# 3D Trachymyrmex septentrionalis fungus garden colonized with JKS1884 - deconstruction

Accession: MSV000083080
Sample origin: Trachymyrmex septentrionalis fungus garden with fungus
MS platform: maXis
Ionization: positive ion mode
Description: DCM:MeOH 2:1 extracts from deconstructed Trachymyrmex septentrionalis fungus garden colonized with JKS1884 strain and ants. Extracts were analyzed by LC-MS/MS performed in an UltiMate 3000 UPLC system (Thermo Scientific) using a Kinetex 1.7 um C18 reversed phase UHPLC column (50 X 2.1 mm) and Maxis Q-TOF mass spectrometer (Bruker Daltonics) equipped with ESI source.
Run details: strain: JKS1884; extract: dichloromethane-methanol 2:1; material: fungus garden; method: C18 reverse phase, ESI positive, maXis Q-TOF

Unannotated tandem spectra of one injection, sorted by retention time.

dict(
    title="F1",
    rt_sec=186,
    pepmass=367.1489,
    data=[(105.073, 200), (151.038, 357), (152.044, 300), (157.103, 187), (162.054, 479), (166.047, 403), (178.049, 471), (190.051, 2430), (206.047, 219), (208.026, 192), (208.060, 9999), (209.063, 547), (210.066, 187), (213.160, 184), (218.045, 1841), (219.049, 422), (225.091, 336), (232.064, 235), (234.115, 346), (235.071, 287), (236.056, 482), (241.158, 376), (248.130, 195), (258.086, 195), (337.228, 222), (339.214, 225), (365.159, 601), (365.196, 233)]
)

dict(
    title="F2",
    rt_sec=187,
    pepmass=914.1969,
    data=[(162.071, 107), (166.051, 140), (178.046, 117), (204.081, 105), (233.057, 128), (235.125, 109), (273.152, 126), (281.202, 121), (282.898, 111), (289.106, 130), (290.150, 115), (291.108, 150), (291.152, 768), (293.172, 9999), (294.173, 1869), (295.189, 218), (296.184, 109), (311.178, 119), (361.137, 128), (374.130, 156), (381.038, 113), (472.131, 130), (508.069, 111), (517.055, 117), (622.036, 142), (644.014, 1122), (644.988, 261), (722.800, 117)]
)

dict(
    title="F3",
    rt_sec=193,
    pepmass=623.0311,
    data=[(269.936, 411), (287.947, 482), (289.942, 768), (290.927, 450), (291.939, 380), (309.950, 367), (311.945, 350), (329.958, 409), (331.953, 1356), (333.948, 399), (351.960, 845), (352.946, 362), (353.954, 490), (373.963, 410), (393.970, 2368), (413.976, 1557), (415.972, 1463), (455.987, 2231), (457.983, 662), (475.992, 2273), (477.989, 3998), (478.986, 462), (540.005, 9999), (541.008, 1301), (558.016, 3522), (559.022, 531), (623.032, 9395)]
)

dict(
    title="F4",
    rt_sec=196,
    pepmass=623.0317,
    data=[(269.936, 388), (287.948, 419), (289.943, 651), (290.927, 463), (291.938, 404), (311.946, 355), (329.956, 480), (331.953, 1251), (333.950, 378), (351.959, 893), (353.954, 548), (373.964, 474), (393.970, 2174), (395.966, 409), (413.975, 1606), (415.973, 1419), (455.987, 2133), (457.983, 650), (475.993, 2070), (477.988, 3791), (478.989, 428), (540.005, 9999), (541.009, 1251), (558.017, 3620), (559.022, 383), (623.032, 9447)]
)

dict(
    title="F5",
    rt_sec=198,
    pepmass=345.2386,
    data=[(100.115, 768), (101.051, 956), (114.130, 9999), (115.132, 2030), (120.082, 3222), (121.064, 887), (164.019, 818), (167.056, 778), (175.079, 936), (175.118, 2876), (185.104, 1980), (204.028, 729), (216.033, 1655), (225.163, 1025), (227.177, 1211), (232.144, 729), (233.164, 2641), (237.084, 788), (241.116, 778), (243.097, 1182), (245.116, 877), (261.163, 2168), (271.171, 798), (277.086, 828), (297.153, 1330), (329.172, 1684), (343.121, 867), (343.154, 1556)]
)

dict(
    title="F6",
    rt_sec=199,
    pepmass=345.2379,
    data=[(100.113, 678), (114.095, 440), (114.129, 9999), (115.133, 1304), (120.081, 1932), (143.081, 298), (145.103, 278), (147.043, 348), (155.109, 268), (175.118, 2507), (175.210, 271), (185.101, 1271), (186.101, 341), (194.063, 278), (202.102, 311), (211.143, 334), (219.003, 288), (227.176, 387), (233.166, 3391), (234.167, 642), (243.083, 370), (247.146, 324), (261.161, 950), (271.177, 1131), (272.184, 483), (287.053, 384), (288.199, 867), (289.191, 582)]
)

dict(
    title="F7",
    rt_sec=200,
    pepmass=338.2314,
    data=[(100.113, 9999), (101.117, 359), (114.091, 483), (114.129, 466), (115.093, 446), (116.069, 345), (118.067, 339), (120.082, 4289), (142.091, 805), (156.112, 405), (158.092, 356), (175.119, 5693), (178.048, 831), (185.103, 1821), (202.105, 622), (227.172, 776), (233.166, 7426), (234.110, 767), (234.169, 880), (235.118, 350), (239.146, 759), (247.181, 559), (261.159, 1682), (262.164, 428), (271.175, 1424), (288.202, 2766), (289.210, 810), (323.118, 353)]
)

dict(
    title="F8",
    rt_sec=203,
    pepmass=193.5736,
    data=[(98.100, 1500), (107.086, 1434), (132.085, 1305), (135.046, 2761), (136.019, 1587), (137.100, 1326), (142.079, 1673), (145.030, 5107), (145.079, 1870), (149.093, 1218), (151.944, 1174), (153.106, 1239), (154.033, 6152), (155.051, 1609), (161.134, 1609), (163.033, 1804), (173.058, 3457), (173.167, 1261), (180.097, 1152), (182.064, 9999), (192.057, 1218)]
)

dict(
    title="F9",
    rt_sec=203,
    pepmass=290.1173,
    data=[(123.118, 156), (202.106, 372), (233.048, 1198), (234.051, 200), (235.042, 226), (236.055, 9999), (237.061, 210), (242.052, 1931), (243.057, 327), (254.063, 276), (262.085, 964), (271.046, 103), (271.090, 931), (282.095, 217), (290.119, 1243)]
)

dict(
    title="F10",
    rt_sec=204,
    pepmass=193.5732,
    data=[(107.088, 2983), (127.938, 3115), (130.062, 2324), (131.084, 2324), (135.045, 9999), (146.096, 2588), (148.094, 2544), (152.023, 3071), (171.127, 2851), (173.053, 3200), (182.985, 2500)]
)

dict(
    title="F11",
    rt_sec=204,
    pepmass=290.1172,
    data=[(101.023, 471), (102.094, 240), (105.072, 240), (123.118, 475), (154.091, 207), (171.081, 295), (173.106, 277), (175.085, 204), (189.093, 259), (189.150, 216), (202.112, 1710), (207.105, 663), (208.055, 216), (212.158, 204), (223.118, 204), (228.123, 243), (228.140, 265), (233.054, 262), (235.101, 222), (236.056, 9999), (236.103, 222), (237.062, 475), (241.012, 210), (242.076, 666), (243.022, 207), (243.114, 335), (254.058, 353), (288.199, 228)]
)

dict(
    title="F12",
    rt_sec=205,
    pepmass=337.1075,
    data=[(100.114, 3444), (112.090, 313), (114.128, 9999), (115.132, 1315), (120.082, 587), (121.083, 385), (128.103, 427), (142.086, 429), (144.069, 376), (152.074, 274), (158.090, 558), (165.013, 304), (175.120, 2651), (176.124, 268), (185.105, 1626), (199.179, 1658), (201.186, 251), (212.128, 256), (227.175, 459), (233.167, 534), (253.167, 429), (255.064, 322), (285.195, 928), (287.091, 277), (288.202, 465), (302.218, 781), (331.221, 349), (337.106, 635)]
)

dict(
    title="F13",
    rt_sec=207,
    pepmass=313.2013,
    data=[(96.083, 586), (100.113, 6186), (101.114, 899), (146.117, 9999), (147.123, 884), (160.114, 1175), (172.039, 892), (173.046, 665), (178.159, 1776), (180.092, 1255), (188.142, 1230), (190.048, 701), (198.106, 579), (200.141, 913), (206.154, 1241), (212.110, 500), (214.090, 511), (218.096, 654), (226.085, 942), (228.137, 1136), (254.118, 1280), (291.113, 1158), (292.121, 694), (305.135, 622), (309.123, 3733), (310.129, 1136), (311.148, 543), (311.184, 906)]
)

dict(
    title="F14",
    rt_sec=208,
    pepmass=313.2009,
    data=[(96.081, 900), (100.113, 7597), (143.083, 494), (146.117, 9999), (160.111, 1394), (166.048, 494), (172.040, 962), (178.160, 1582), (180.091, 805), (185.069, 1308), (188.144, 1645), (189.096, 648), (190.051, 1576), (200.143, 1406), (201.136, 519), (201.153, 733), (205.123, 491), (213.065, 771), (226.086, 613), (228.140, 815), (245.103, 516), (254.119, 616), (256.098, 503), (280.166, 572), (291.115, 1120), (309.125, 3029), (310.133, 510), (311.183, 859)]
)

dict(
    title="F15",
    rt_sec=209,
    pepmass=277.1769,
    data=[(99.993, 213), (106.077, 253), (108.044, 233), (109.103, 300), (122.076, 243), (123.045, 443), (123.121, 217), (133.024, 253), (149.028, 267), (159.122, 247), (161.131, 464), (166.050, 3025), (174.140, 283), (178.049, 7416), (179.052, 247), (181.053, 223), (189.134, 213), (190.091, 243), (192.059, 397), (197.102, 210), (203.101, 253), (219.044, 270), (220.121, 227), (233.131, 490), (234.073, 347), (234.112, 5961), (253.114, 217), (277.177, 9999)]
)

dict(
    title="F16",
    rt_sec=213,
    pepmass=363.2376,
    data=[(114.129, 4067), (143.095, 490), (157.129, 500), (177.094, 635), (180.101, 595), (183.079, 590), (185.100, 675), (217.086, 1586), (218.090, 615), (223.143, 735), (224.120, 845), (227.107, 615), (229.089, 720), (233.126, 545), (233.165, 555), (241.160, 890), (251.139, 1300), (252.155, 640), (255.103, 655), (286.058, 515), (289.191, 670), (297.146, 9999), (298.149, 2286), (299.141, 710), (319.193, 500), (328.105, 970), (343.155, 1385), (344.167, 635)]
)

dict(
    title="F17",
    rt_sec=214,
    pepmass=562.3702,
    data=[(100.114, 1407), (114.131, 1130), (120.082, 1167), (175.119, 1036), (176.125, 737), (178.051, 2473), (179.059, 547), (185.105, 1605), (192.064, 1568), (193.069, 685), (233.166, 890), (234.059, 627), (234.113, 9999), (235.049, 583), (235.114, 3195), (249.141, 591), (258.038, 561), (261.154, 788), (264.076, 642), (268.101, 627), (280.119, 1743), (302.111, 532), (302.218, 627), (305.140, 532), (354.080, 554), (388.260, 766), (403.163, 897), (562.372, 2042)]
)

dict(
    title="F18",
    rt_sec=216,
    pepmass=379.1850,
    data=[(105.071, 223), (147.046, 292), (149.095, 170), (151.039, 202), (157.105, 206), (166.050, 1420), (167.050, 170), (168.139, 168), (178.051, 2173), (179.051, 249), (183.097, 166), (192.066, 166), (195.114, 206), (196.123, 204), (203.110, 166), (204.033, 226), (204.066, 511), (220.065, 585), (220.097, 9999), (221.099, 1180), (222.076, 224), (234.112, 3122), (235.120, 358), (271.163, 164), (297.143, 183), (311.197, 253), (377.189, 287), (377.218, 185)]
)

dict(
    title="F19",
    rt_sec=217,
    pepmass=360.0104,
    data=[(100.111, 2773), (114.131, 1077), (120.085, 1064), (128.145, 9999), (129.147, 1929), (130.049, 548), (143.087, 710), (159.119, 716), (162.038, 477), (175.120, 2413), (183.117, 723), (185.099, 1954), (217.088, 594), (221.131, 516), (225.168, 606), (233.127, 606), (233.166, 2663), (234.165, 490), (261.154, 800), (275.090, 1245), (285.191, 522), (295.204, 665), (299.159, 497), (301.140, 652), (302.216, 1135), (308.060, 548), (319.149, 529), (341.209, 1142)]
)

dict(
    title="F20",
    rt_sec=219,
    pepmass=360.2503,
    data=[(100.114, 3779), (101.116, 320), (114.129, 1712), (115.133, 225), (120.082, 1832), (121.084, 181), (128.105, 208), (128.144, 9999), (129.147, 1240), (130.152, 150), (143.084, 143), (156.102, 261), (158.095, 204), (170.129, 156), (174.091, 195), (175.119, 2697), (176.126, 150), (185.103, 1379), (224.165, 161), (233.164, 2514), (234.168, 278), (247.181, 370), (253.168, 305), (261.161, 743), (262.164, 197), (285.193, 734), (302.218, 1135), (303.205, 143)]
)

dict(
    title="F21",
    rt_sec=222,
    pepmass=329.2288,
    data=[(105.075, 373), (111.074, 322), (123.083, 409), (131.085, 1155), (133.105, 470), (145.056, 388), (148.073, 353), (149.104, 404), (151.066, 337), (169.073, 373), (181.098, 378), (191.147, 394), (197.029, 409), (199.116, 337), (202.106, 1063), (205.931, 373), (208.091, 322), (213.048, 327), (216.126, 363), (221.151, 404), (225.129, 327), (227.157, 358), (245.150, 506), (253.124, 450), (267.139, 465), (285.186, 465), (295.215, 348), (329.229, 9999)]
)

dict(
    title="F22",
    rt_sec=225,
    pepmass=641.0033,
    data=[(128.139, 581), (136.075, 596), (144.043, 505), (188.028, 520), (195.138, 513), (205.116, 543), (311.010, 603), (321.130, 520), (328.162, 513), (334.063, 536), (343.119, 671), (356.078, 543), (361.156, 649), (367.003, 709), (375.216, 550), (379.130, 633), (386.211, 581), (415.985, 686), (454.012, 573), (503.200, 498), (518.024, 671), (521.252, 513), (556.743, 581), (582.016, 505), (602.021, 9999), (603.023, 663), (637.993, 769), (639.255, 980)]
)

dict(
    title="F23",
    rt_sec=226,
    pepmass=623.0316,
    data=[(125.992, 343), (269.937, 383), (287.947, 442), (289.942, 735), (290.928, 376), (291.939, 381), (329.958, 392), (331.952, 1197), (333.950, 452), (349.962, 360), (351.959, 1028), (352.945, 386), (353.953, 496), (373.964, 375), (393.970, 2375), (395.964, 467), (413.976, 1429), (415.970, 1516), (455.987, 1957), (457.983, 648), (475.993, 2270), (477.988, 3914), (478.991, 499), (540.006, 9999), (541.008, 1019), (558.016, 3575), (559.017, 377), (623.032, 9086)]
)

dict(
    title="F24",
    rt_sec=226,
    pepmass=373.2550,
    data=[(146.094, 450), (159.114, 374), (160.082, 410), (164.105, 339), (173.089, 513), (189.095, 450), (201.087, 392), (202.108, 829), (212.974, 352), (232.094, 334), (239.069, 504), (247.930, 374), (258.162, 348), (269.115, 334), (269.155, 357), (270.160, 357), (271.930, 397), (293.104, 366), (311.189, 539), (320.014, 339), (329.953, 388), (331.237, 321), (355.193, 410), (355.243, 432), (355.951, 727), (371.130, 357), (371.158, 424), (373.255, 9999)]
)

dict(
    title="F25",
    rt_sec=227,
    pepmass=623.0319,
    data=[(269.937, 362), (287.948, 475), (289.942, 641), (291.939, 477), (329.959, 363), (331.952, 1321), (333.949, 370), (351.959, 872), (353.954, 522), (373.965, 417), (393.969, 2112), (395.965, 444), (413.976, 1477), (415.971, 1439), (455.986, 2225), (457.982, 636), (475.994, 2357), (477.988, 4108), (478.987, 424), (540.006, 9999), (541.006, 1201), (558.016, 3214), (559.018, 411), (623.032, 9522)]
)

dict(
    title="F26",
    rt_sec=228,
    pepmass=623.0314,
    data=[(269.937, 519), (287.946, 426), (289.942, 721), (290.927, 361), (291.937, 400), (311.947, 356), (329.958, 408), (331.954, 1143), (351.961, 936), (353.955, 413), (373.965, 374), (393.971, 2356), (395.965, 380), (413.977, 1539), (415.972, 1541), (455.987, 2018), (457.982, 541), (475.992, 2170), (477.989, 4276), (478.985, 402), (540.006, 9999), (541.008, 1275), (558.016, 3462), (559.020, 395), (623.032, 9661)]
)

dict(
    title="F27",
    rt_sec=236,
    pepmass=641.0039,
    data=[(130.080, 729), (147.041, 1133), (161.013, 1067), (175.073, 729), (186.091, 820), (213.122, 1537), (225.041, 1003), (265.144, 1484), (291.161, 950), (308.207, 755), (320.163, 872), (332.212, 742), (333.040, 742), (339.156, 859), (357.127, 2213), (368.187, 964), (369.115, 846), (373.147, 1028), (405.185, 911), (416.951, 768), (421.145, 755), (456.205, 846), (518.005, 976), (540.017, 1081), (582.014, 1693), (602.023, 9999), (603.023, 2201), (622.016, 1237)]
)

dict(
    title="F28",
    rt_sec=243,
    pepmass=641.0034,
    data=[(165.006, 1587), (165.126, 1678), (213.124, 2915), (263.126, 1642), (279.164, 3008), (289.149, 1457), (295.171, 1698), (306.149, 2140), (321.092, 1310), (324.079, 1753), (328.145, 1512), (357.138, 1476), (365.092, 1771), (377.232, 1384), (389.185, 1512), (391.218, 1900), (404.162, 1310), (415.981, 1512), (449.165, 1937), (477.991, 1384), (510.227, 4113), (546.218, 3432), (547.232, 1605), (562.014, 1753), (582.005, 1716), (602.026, 9999), (603.030, 2417), (622.034, 3283)]
)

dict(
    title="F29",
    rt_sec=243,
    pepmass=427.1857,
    data=[(105.071, 292), (107.091, 127), (109.104, 130), (115.039, 115), (133.100, 120), (135.117, 187), (147.116, 173), (157.099, 131), (161.133, 457), (163.115, 173), (173.098, 114), (231.206, 181), (241.194, 315), (259.204, 370), (268.097, 9999), (269.098, 1477), (269.186, 218), (270.100, 169), (270.198, 122), (277.218, 305), (287.201, 1106), (288.201, 129), (288.231, 244), (305.212, 361), (316.224, 166), (323.223, 155), (334.235, 549), (335.235, 116)]
)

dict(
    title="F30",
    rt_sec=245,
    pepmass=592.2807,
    data=[(100.115, 886), (104.072, 188), (114.129, 9999), (115.133, 953), (128.104, 282), (128.146, 353), (158.089, 307), (175.119, 368), (185.101, 437), (203.072, 192), (231.014, 496), (232.015, 312), (233.163, 391), (261.194, 209), (352.248, 161), (358.675, 217), (388.258, 1566), (389.263, 704), (402.276, 368), (415.302, 203), (426.171, 182), (427.192, 184), (488.346, 199), (529.378, 245), (562.374, 1942), (563.369, 1089), (590.372, 293), (592.281, 466)]
)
